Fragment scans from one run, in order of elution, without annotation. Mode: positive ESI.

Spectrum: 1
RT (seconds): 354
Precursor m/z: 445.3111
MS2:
131.0356: 98;
185.9937: 95;
197.0497: 128;
208.9112: 77;
277.0855: 73;
282.8405: 161;
326.0520: 95;
342.0691: 56;
367.2212: 94;
394.8629: 321;
399.1530: 77;
414.1871: 67;
423.1674: 53;
445.3131: 999

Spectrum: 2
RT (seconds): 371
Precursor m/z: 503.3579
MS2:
139.0147: 944;
146.9837: 971;
191.0458: 790;
212.8665: 527;
215.0278: 644;
256.8085: 817;
282.9076: 799;
300.0921: 554;
333.0554: 572;
348.8829: 999;
408.8279: 400;
445.2634: 572

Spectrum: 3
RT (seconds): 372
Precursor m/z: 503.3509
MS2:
177.1384: 50;
178.1516: 85;
213.0045: 56;
232.1288: 57;
311.1858: 50;
381.7636: 65;
388.8817: 57;
397.7841: 49;
408.0126: 104;
409.0742: 63;
445.2584: 87;
446.2715: 69;
486.4214: 57;
503.3558: 999

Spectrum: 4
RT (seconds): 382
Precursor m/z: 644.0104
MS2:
225.9523: 209;
256.2788: 182;
266.0390: 159;
280.2635: 182;
370.7877: 159;
403.7273: 180;
407.8322: 203;
435.0881: 182;
500.4874: 343;
501.4811: 228;
502.4757: 205;
518.5184: 199;
543.2116: 163;
644.0174: 999

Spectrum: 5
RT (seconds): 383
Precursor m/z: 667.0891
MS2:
109.1006: 42;
183.0482: 33;
234.8329: 38;
285.2845: 33;
290.0015: 39;
331.9526: 43;
451.1303: 40;
454.2230: 33;
480.2053: 38;
540.0059: 105;
540.4695: 36;
622.0247: 999;
623.0283: 117;
624.0273: 73

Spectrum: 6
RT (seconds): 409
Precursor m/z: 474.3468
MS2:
117.0915: 532;
157.1175: 565;
193.8851: 483;
222.1165: 391;
300.8273: 385;
307.1098: 570;
329.0278: 358;
340.1108: 445;
350.8846: 505;
364.1551: 326;
382.8860: 304;
415.7708: 298;
431.2510: 309;
474.3431: 999

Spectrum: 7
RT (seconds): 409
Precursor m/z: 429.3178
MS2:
230.9256: 65;
252.8952: 109;
429.3158: 999

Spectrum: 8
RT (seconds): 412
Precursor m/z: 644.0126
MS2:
164.0081: 106;
173.9833: 172;
262.2511: 380;
263.2586: 112;
280.2678: 284;
334.3070: 199;
371.0428: 141;
374.2379: 108;
469.1072: 123;
500.4841: 999;
518.4993: 363;
519.5001: 197;
602.0165: 135;
644.0043: 175

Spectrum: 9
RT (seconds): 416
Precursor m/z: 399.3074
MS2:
115.9582: 190;
123.9992: 85;
131.9688: 78;
133.0636: 80;
133.9696: 84;
149.0034: 99;
154.0147: 122;
187.1537: 96;
253.2245: 85;
269.2626: 77;
312.2971: 108;
327.1838: 116;
327.9826: 123;
399.3062: 999

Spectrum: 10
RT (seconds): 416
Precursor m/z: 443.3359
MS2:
138.0536: 172;
164.9727: 46;
223.1694: 111;
255.1161: 134;
262.2349: 87;
283.2845: 88;
284.1117: 134;
284.9383: 103;
293.9824: 65;
365.1354: 128;
443.3354: 999

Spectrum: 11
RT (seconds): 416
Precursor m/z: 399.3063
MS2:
133.9699: 146;
163.0045: 125;
227.9211: 128;
263.0310: 129;
279.2161: 107;
280.9781: 90;
294.8936: 111;
323.2190: 115;
329.9796: 108;
345.6832: 105;
360.2581: 92;
371.0529: 99;
394.9523: 105;
399.3104: 999

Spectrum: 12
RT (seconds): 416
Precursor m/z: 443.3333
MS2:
159.0711: 97;
168.9346: 65;
190.8893: 58;
225.0647: 91;
231.2117: 157;
256.0484: 116;
325.2679: 130;
383.2192: 77;
396.0163: 45;
438.3735: 57;
440.8260: 61;
443.3347: 999

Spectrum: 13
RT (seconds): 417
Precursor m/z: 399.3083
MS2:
117.9624: 60;
130.0055: 52;
133.0637: 50;
156.0052: 103;
164.9185: 85;
189.0143: 83;
245.8746: 76;
262.2204: 63;
271.8261: 46;
274.9719: 73;
284.1822: 76;
305.8506: 58;
383.3092: 54;
399.3041: 999

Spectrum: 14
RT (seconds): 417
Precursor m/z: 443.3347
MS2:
109.0660: 189;
122.0943: 76;
131.0829: 138;
189.0118: 123;
194.8566: 78;
323.2394: 192;
327.2185: 54;
355.1024: 111;
383.1564: 76;
443.3346: 999

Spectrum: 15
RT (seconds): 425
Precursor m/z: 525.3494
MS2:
129.0291: 110;
140.9905: 110;
150.1286: 149;
161.1300: 119;
174.1265: 131;
175.0307: 92;
189.1294: 111;
213.1550: 126;
292.1577: 129;
295.1418: 122;
338.8459: 86;
371.2318: 86;
376.7597: 96;
525.3526: 999

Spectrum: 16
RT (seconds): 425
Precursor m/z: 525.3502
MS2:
99.0766: 148;
117.0901: 158;
131.0865: 145;
171.1219: 125;
240.1751: 107;
262.2569: 164;
321.2919: 169;
349.2761: 90;
400.2337: 137;
444.1386: 113;
447.2697: 96;
449.2682: 92;
523.3376: 125;
525.3464: 999

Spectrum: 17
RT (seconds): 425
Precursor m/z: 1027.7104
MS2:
148.0580: 145;
152.0606: 174;
278.1731: 172;
309.9767: 179;
369.3730: 289;
400.7848: 151;
644.0242: 142;
649.4521: 128;
720.4796: 123;
730.3354: 159;
841.8344: 172;
980.8928: 136;
1024.4915: 142;
1027.7175: 999

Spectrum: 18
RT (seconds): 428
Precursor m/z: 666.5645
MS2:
126.0146: 94;
184.0798: 124;
227.0963: 99;
352.2953: 134;
362.2099: 109;
540.0199: 97;
541.4366: 112;
552.3931: 102;
602.7733: 109;
604.1103: 99;
613.2494: 107;
622.0377: 999;
623.0330: 195;
664.4537: 95

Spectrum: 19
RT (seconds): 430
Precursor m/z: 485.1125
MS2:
207.0320: 39;
223.0577: 39;
224.0627: 56;
225.0473: 55;
226.0400: 31;
226.0682: 45;
227.0407: 84;
228.0429: 25;
283.0400: 38;
285.0269: 25;
299.0577: 44;
300.0666: 37;
301.0600: 81;
485.1128: 999

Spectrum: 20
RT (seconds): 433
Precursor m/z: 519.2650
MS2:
111.9691: 125;
196.0739: 95;
307.0943: 102;
331.2346: 94;
380.2336: 129;
391.2522: 97;
417.2075: 108;
419.2284: 81;
423.2220: 101;
441.7588: 88;
453.2199: 94;
475.1852: 101;
516.4427: 110;
519.2639: 999

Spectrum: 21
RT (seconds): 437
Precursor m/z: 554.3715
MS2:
107.9670: 89;
116.9094: 82;
117.0954: 85;
137.0315: 85;
168.0714: 72;
221.1479: 121;
233.1782: 76;
301.0875: 103;
340.3317: 68;
341.3118: 87;
505.3190: 77;
507.3127: 70;
513.3524: 77;
554.3754: 999

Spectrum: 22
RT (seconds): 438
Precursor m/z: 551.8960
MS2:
190.0409: 461;
249.9884: 515;
252.1672: 530;
283.2609: 476;
336.9334: 699;
353.1240: 507;
396.0178: 522;
413.2193: 530;
429.9224: 446;
447.2953: 507;
496.0306: 522;
505.3273: 553;
549.2514: 999;
549.3510: 569

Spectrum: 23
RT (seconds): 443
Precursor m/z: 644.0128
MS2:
126.0267: 170;
262.2488: 211;
289.1484: 161;
357.2322: 161;
359.2583: 187;
437.6570: 168;
500.4799: 608;
501.4899: 173;
501.6724: 211;
518.5017: 627;
519.4726: 229;
519.5012: 459;
642.4474: 242;
644.0159: 999

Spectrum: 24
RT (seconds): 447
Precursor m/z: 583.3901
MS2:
176.1346: 91;
205.0394: 87;
208.9011: 103;
254.8258: 57;
271.1769: 80;
271.9528: 82;
354.2709: 77;
368.0787: 87;
375.2080: 60;
390.2508: 86;
423.2200: 71;
558.0133: 68;
581.3387: 103;
583.3940: 999

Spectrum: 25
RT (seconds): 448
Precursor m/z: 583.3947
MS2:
131.0993: 988;
137.0854: 619;
174.0213: 728;
310.1651: 771;
325.9994: 782;
340.9960: 739;
374.2094: 793;
389.2282: 858;
389.2556: 988;
417.1538: 608;
427.2287: 554;
477.6800: 782;
558.0257: 999;
580.4088: 673

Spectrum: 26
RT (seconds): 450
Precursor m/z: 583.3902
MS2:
262.0954: 42;
299.2525: 45;
317.1587: 46;
332.0661: 44;
371.2207: 63;
386.2760: 47;
390.2491: 45;
416.3033: 75;
447.2760: 88;
475.9934: 50;
505.3256: 92;
506.3320: 46;
563.0718: 54;
583.3901: 999

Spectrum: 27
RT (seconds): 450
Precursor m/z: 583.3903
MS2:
187.1070: 88;
209.0762: 61;
270.2303: 74;
324.1705: 59;
339.2274: 75;
389.2577: 113;
447.2822: 171;
449.2845: 80;
464.3537: 46;
481.0044: 65;
506.3388: 154;
558.0137: 125;
581.5435: 74;
583.3907: 999

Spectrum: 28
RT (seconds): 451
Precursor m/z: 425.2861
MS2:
155.0085: 125;
165.0845: 113;
177.1209: 85;
210.0147: 91;
242.8789: 157;
258.0975: 136;
294.2168: 117;
301.2764: 53;
331.2205: 142;
343.2180: 68;
423.2447: 255;
425.2867: 999

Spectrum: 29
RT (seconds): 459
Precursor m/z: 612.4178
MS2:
200.0368: 598;
233.1793: 547;
283.0264: 512;
301.0616: 598;
315.2050: 999;
332.2097: 922;
335.2650: 819;
338.2675: 717;
448.3345: 615;
479.0068: 641;
494.2584: 829;
495.3707: 563;
532.9901: 504;
571.2373: 572

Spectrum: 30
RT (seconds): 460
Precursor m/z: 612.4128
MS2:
117.0895: 193;
120.0620: 159;
175.1194: 126;
207.9715: 119;
267.1124: 128;
280.9577: 131;
314.2158: 119;
340.2106: 119;
342.2895: 133;
432.9773: 119;
447.3031: 172;
502.3149: 128;
566.4391: 124;
612.4085: 999

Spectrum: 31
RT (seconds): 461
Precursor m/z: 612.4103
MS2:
214.9864: 63;
267.2659: 71;
296.1459: 92;
306.2187: 64;
339.3014: 55;
358.9906: 60;
420.2271: 59;
519.3148: 59;
545.8176: 68;
558.0330: 51;
558.2712: 64;
561.4077: 89;
563.4183: 61;
612.4045: 999

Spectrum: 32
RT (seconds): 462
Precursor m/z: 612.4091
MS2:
115.0890: 63;
140.0606: 49;
157.1216: 45;
235.0896: 63;
242.1469: 49;
243.0952: 42;
244.1621: 78;
332.2102: 49;
339.2831: 38;
385.2260: 40;
447.2890: 80;
492.9727: 61;
511.3977: 47;
612.4059: 999

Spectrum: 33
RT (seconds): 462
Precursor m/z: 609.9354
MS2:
115.0731: 708;
117.0861: 708;
215.0556: 670;
227.1211: 474;
242.8416: 550;
245.1089: 531;
311.1554: 999;
313.1960: 500;
389.2499: 493;
447.2302: 468;
447.2899: 461;
505.3367: 771;
607.4419: 487;
608.4000: 500

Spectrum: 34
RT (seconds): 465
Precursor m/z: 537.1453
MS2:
207.0317: 301;
223.0619: 777;
225.0422: 834;
227.0386: 135;
266.9973: 752;
281.0512: 499;
282.0540: 145;
285.0063: 938;
286.0076: 211;
299.0581: 588;
300.0581: 232;
355.0640: 999;
356.0682: 399;
357.0610: 208

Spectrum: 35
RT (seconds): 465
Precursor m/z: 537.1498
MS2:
207.0294: 131;
223.0628: 479;
225.0444: 397;
226.0417: 143;
266.9995: 425;
281.0493: 243;
285.0088: 821;
286.0094: 220;
287.0047: 145;
299.0623: 565;
300.0620: 134;
355.0691: 999;
356.0649: 279;
357.0698: 129

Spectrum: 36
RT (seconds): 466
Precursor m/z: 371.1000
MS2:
207.0323: 86;
250.9684: 118;
266.9946: 587;
267.9958: 183;
268.9765: 140;
281.0476: 172;
282.0520: 90;
285.0096: 999;
286.0165: 224;
287.0096: 86;
299.0655: 223;
300.0619: 211;
303.0222: 138;
323.2198: 84

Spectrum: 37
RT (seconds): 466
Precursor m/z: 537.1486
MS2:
207.0288: 198;
223.0609: 454;
224.0591: 137;
225.0451: 536;
226.0308: 162;
266.9994: 333;
268.0023: 207;
281.0524: 414;
283.0432: 116;
285.0088: 760;
299.0598: 428;
355.0625: 999;
356.0708: 240;
357.0603: 133

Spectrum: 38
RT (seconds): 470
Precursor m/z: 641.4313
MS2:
233.1776: 130;
243.2054: 130;
262.2551: 134;
280.2616: 128;
354.9914: 136;
443.7139: 140;
451.3355: 148;
500.4250: 122;
500.4798: 382;
518.4993: 590;
545.4104: 146;
582.4340: 146;
638.5349: 288;
641.4359: 999

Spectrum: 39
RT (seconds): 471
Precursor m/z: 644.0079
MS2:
123.0158: 89;
126.0172: 90;
262.2560: 185;
264.8272: 94;
308.2483: 103;
357.1561: 93;
501.4912: 102;
518.4865: 89;
519.4895: 198;
520.5163: 95;
641.4348: 538;
641.9387: 999;
642.4276: 377;
644.0001: 87

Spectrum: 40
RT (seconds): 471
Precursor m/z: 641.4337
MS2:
262.2535: 338;
297.8363: 121;
314.2372: 133;
356.1877: 113;
356.2756: 114;
500.4849: 212;
501.4710: 129;
518.4999: 126;
519.4828: 109;
567.2092: 113;
575.2021: 104;
638.5459: 95;
639.5588: 93;
641.4346: 999

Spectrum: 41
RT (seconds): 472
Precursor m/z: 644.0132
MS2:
126.0241: 154;
137.0083: 213;
140.0673: 89;
223.8831: 81;
262.2715: 151;
347.0070: 100;
421.8019: 87;
500.4794: 288;
501.4909: 111;
518.4866: 189;
531.4327: 94;
641.4426: 924;
641.9324: 999;
642.4241: 467

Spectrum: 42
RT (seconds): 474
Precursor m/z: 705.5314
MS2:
188.0454: 999;
189.0448: 169;
213.1645: 90;
265.2442: 64;
267.0977: 65;
411.2295: 80;
420.3088: 68;
450.3861: 68;
476.0219: 72;
553.8395: 90;
561.0106: 82;
619.1218: 65;
702.5554: 87;
702.6221: 86

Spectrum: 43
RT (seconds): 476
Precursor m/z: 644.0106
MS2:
126.0171: 152;
218.9316: 140;
245.2402: 154;
262.2529: 131;
308.2507: 196;
359.1966: 168;
409.7162: 161;
419.9939: 186;
500.4795: 228;
518.4982: 436;
624.2379: 149;
641.4373: 715;
641.9301: 999;
642.4442: 612

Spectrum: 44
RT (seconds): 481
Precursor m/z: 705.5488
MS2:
117.0885: 131;
125.0963: 130;
156.0778: 151;
184.0567: 153;
188.0483: 999;
189.0452: 122;
206.8953: 108;
279.0775: 135;
385.2342: 118;
423.2207: 115;
443.2905: 115;
637.4018: 135;
703.4418: 126;
705.5490: 115

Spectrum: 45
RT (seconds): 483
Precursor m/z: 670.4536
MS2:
99.0813: 76;
171.0164: 59;
177.1605: 59;
244.8420: 67;
290.2750: 98;
388.2483: 84;
447.2970: 62;
528.5083: 129;
529.4200: 73;
546.5316: 171;
559.4961: 56;
622.0297: 113;
623.0262: 81;
670.4563: 999

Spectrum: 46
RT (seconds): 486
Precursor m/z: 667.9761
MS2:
140.0375: 202;
162.0158: 293;
184.0794: 194;
363.2355: 177;
487.2202: 152;
494.4960: 255;
495.4792: 249;
565.3425: 154;
622.0316: 999;
623.0133: 215;
653.5342: 215;
665.4743: 188;
665.5701: 251;
666.4315: 390

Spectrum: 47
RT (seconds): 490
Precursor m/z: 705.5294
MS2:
157.0451: 128;
175.1548: 207;
184.0702: 283;
188.0452: 999;
189.0466: 217;
268.8201: 130;
309.2384: 201;
420.1641: 132;
422.1967: 279;
424.3630: 130;
427.1379: 165;
502.2352: 140;
650.5065: 169;
701.4459: 140

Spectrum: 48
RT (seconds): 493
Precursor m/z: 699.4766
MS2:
126.0528: 364;
168.0737: 311;
176.0674: 475;
184.0651: 999;
191.9090: 340;
196.9199: 315;
261.1730: 393;
285.8174: 295;
300.3007: 311;
390.2609: 417;
465.3089: 352;
499.1411: 323;
602.5226: 336;
619.4269: 340

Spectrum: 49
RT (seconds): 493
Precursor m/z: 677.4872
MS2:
117.0920: 999;
140.0668: 935;
157.0357: 798;
158.1287: 669;
176.1369: 733;
291.2050: 715;
299.2415: 678;
311.2416: 742;
337.2512: 715;
338.1491: 944;
366.2675: 669;
442.7243: 678;
507.4082: 660;
617.4818: 678

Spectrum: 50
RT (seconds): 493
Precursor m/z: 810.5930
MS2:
124.9969: 111;
184.0715: 999;
185.0728: 148;
204.0430: 201;
239.0094: 109;
300.2565: 116;
312.2543: 125;
349.2617: 139;
366.2020: 148;
440.3400: 121;
575.4849: 135;
596.1943: 99;
748.9751: 102;
766.9838: 99

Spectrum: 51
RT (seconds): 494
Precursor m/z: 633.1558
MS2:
151.1482: 43;
223.0560: 151;
268.8107: 49;
282.0522: 47;
286.0464: 47;
298.0851: 47;
355.0724: 83;
356.0682: 73;
357.0694: 43;
361.0349: 38;
373.1011: 40;
438.2305: 43;
460.7715: 39;
633.1479: 999

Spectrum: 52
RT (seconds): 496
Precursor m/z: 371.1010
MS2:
167.0650: 150;
169.0522: 105;
225.0387: 197;
266.9967: 770;
268.0104: 167;
268.9818: 191;
281.0482: 154;
283.0214: 165;
285.0111: 999;
285.9946: 108;
287.0018: 114;
299.0607: 403;
300.0616: 121;
339.0467: 102

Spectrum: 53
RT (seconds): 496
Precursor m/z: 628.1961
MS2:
207.0316: 160;
223.0612: 683;
225.0415: 339;
266.9948: 263;
281.0514: 289;
285.0092: 576;
286.0055: 130;
299.0586: 451;
341.0161: 187;
355.0671: 999;
356.0678: 293;
357.0658: 240;
359.0262: 145;
371.0890: 112

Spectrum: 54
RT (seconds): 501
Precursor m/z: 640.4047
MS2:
123.1097: 427;
281.1331: 432;
283.0487: 421;
329.2950: 437;
391.2984: 497;
498.4688: 632;
500.4846: 437;
516.4739: 999;
518.5059: 800;
580.3245: 432;
595.5060: 421;
617.4086: 410;
637.6516: 432;
640.3966: 643

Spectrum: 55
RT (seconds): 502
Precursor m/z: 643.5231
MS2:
145.9907: 517;
167.0576: 482;
216.0994: 502;
262.1627: 512;
335.1927: 417;
391.2827: 477;
474.2933: 768;
477.3449: 417;
498.4648: 678;
500.4748: 587;
518.5114: 442;
586.4142: 999;
617.9067: 447;
641.4080: 658

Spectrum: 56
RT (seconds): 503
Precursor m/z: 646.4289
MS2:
140.0367: 544;
161.1326: 183;
173.0891: 164;
253.1155: 166;
262.2292: 236;
263.1490: 196;
272.2232: 190;
280.1537: 223;
284.1524: 186;
474.2671: 215;
519.5129: 171;
582.9683: 175;
586.3990: 217;
646.4341: 999

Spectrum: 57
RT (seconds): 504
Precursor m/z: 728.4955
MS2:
118.0938: 102;
131.0822: 90;
135.1130: 120;
184.8933: 108;
222.0932: 87;
234.1640: 91;
302.2028: 157;
342.6857: 90;
366.0981: 88;
389.2459: 140;
563.3807: 93;
709.5560: 97;
725.5950: 88;
728.4966: 999

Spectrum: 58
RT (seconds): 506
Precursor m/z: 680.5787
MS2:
148.0059: 156;
165.0667: 145;
171.1775: 180;
173.9952: 142;
265.2618: 143;
266.2137: 156;
283.1868: 146;
332.1596: 187;
339.2557: 263;
339.3543: 184;
413.2683: 157;
677.5651: 191;
678.5738: 216;
680.5696: 999

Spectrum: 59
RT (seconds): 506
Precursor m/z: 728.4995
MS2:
131.0343: 116;
184.0733: 135;
261.1621: 89;
283.8209: 97;
306.8195: 87;
337.0933: 208;
337.1289: 100;
388.2348: 97;
393.3189: 121;
414.1613: 93;
643.9917: 102;
669.4883: 80;
685.4357: 97;
728.4896: 999

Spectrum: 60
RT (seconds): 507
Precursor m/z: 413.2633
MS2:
148.0813: 322;
171.0192: 125;
189.0077: 724;
189.0333: 280;
190.1024: 245;
197.1323: 320;
301.1393: 999;
302.1572: 306;
305.0285: 117;
313.1705: 274;
371.1746: 226;
398.3445: 192;
411.0884: 298;
411.3463: 298

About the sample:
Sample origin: Oculina patagonica
Acquired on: maXis
Study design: Oculina patagonica corals and the pathogens Vibrio mediterranei and Vibrio coralliilyticus were studied alone and together, in petri-dish cultures and in coral experiments at 20 and 28 °C. Corals were uninfected, infected, or exposed to vibrios enclosed in dialysis membranes. The aim was to see how Vibrio competition changes coral metabolomes.
This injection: material: coral tissue; treatment: vibrio coculture in membrane; method: C18 reversed phase, ESI positive, maXis Q-TOF; setting: 20 °C
Project: Metabolomes from O. patagonica - V. mediterranei - V. coralliilyticus co-cultures
